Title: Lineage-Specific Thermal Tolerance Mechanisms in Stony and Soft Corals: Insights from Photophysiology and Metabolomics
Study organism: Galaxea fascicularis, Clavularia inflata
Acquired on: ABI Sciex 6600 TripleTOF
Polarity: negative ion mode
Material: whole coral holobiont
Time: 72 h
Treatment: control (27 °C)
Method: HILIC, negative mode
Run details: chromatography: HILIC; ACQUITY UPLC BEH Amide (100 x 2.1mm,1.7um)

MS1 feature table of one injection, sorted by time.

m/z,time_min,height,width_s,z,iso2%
524.282,1.88,3.4e4,3,-,-
829.574,1.88,2.6e4,10,-,-
762.526,1.88,1.1e4,7,1,71
902.597,1.88,1.1e4,5,1,-
243.044,1.88,1.0e4,9,-,-
317.211,1.88,9.4e3,3,-,-
794.573,1.88,5.7e3,5,-,-
544.174,1.88,5.4e3,15,-,-
862.577,1.88,5.2e3,10,-,-
629.279,1.88,5.2e3,7,-,-
181.087,1.88,5.0e3,3,-,-
874.610,1.88,4.0e3,5,-,-
1033.537,1.88,3.4e3,6,-,-
583.356,1.88,3.3e3,7,-,-
766.568,1.88,2.6e3,3,-,-
585.290,1.88,2.3e3,3,-,-
789.545,1.90,1.8e4,5,1,-
786.570,1.90,1.2e4,5,1,-
912.589,1.90,7.1e3,3,-,-
144.012,1.90,6.6e3,8,-,-
811.558,1.90,5.5e3,7,-,-
197.061,1.90,4.7e3,20,-,-
526.280,1.90,4.5e3,5,-,-
882.550,1.90,3.8e3,5,-,-
160.041,1.90,3.1e3,18,-,-
339.189,1.90,2.3e3,3,-,-
816.546,1.91,3.3e4,6,1,-
365.195,1.91,1.2e4,16,1,-
802.550,1.91,1.2e4,9,1,51
152.037,1.91,1.0e4,10,-,-
866.589,1.91,8.5e3,9,1,-
838.561,1.91,6.6e3,7,1,-
647.289,1.91,6.0e3,5,-,-
861.587,1.91,5.9e3,6,-,-
1019.584,1.91,5.3e3,9,-,-
317.124,1.91,5.3e3,22,-,-
815.563,1.91,4.4e3,10,-,-
245.034,1.91,4.3e3,17,-,-
969.533,1.91,4.0e3,10,-,-
168.015,1.91,3.5e3,11,-,-
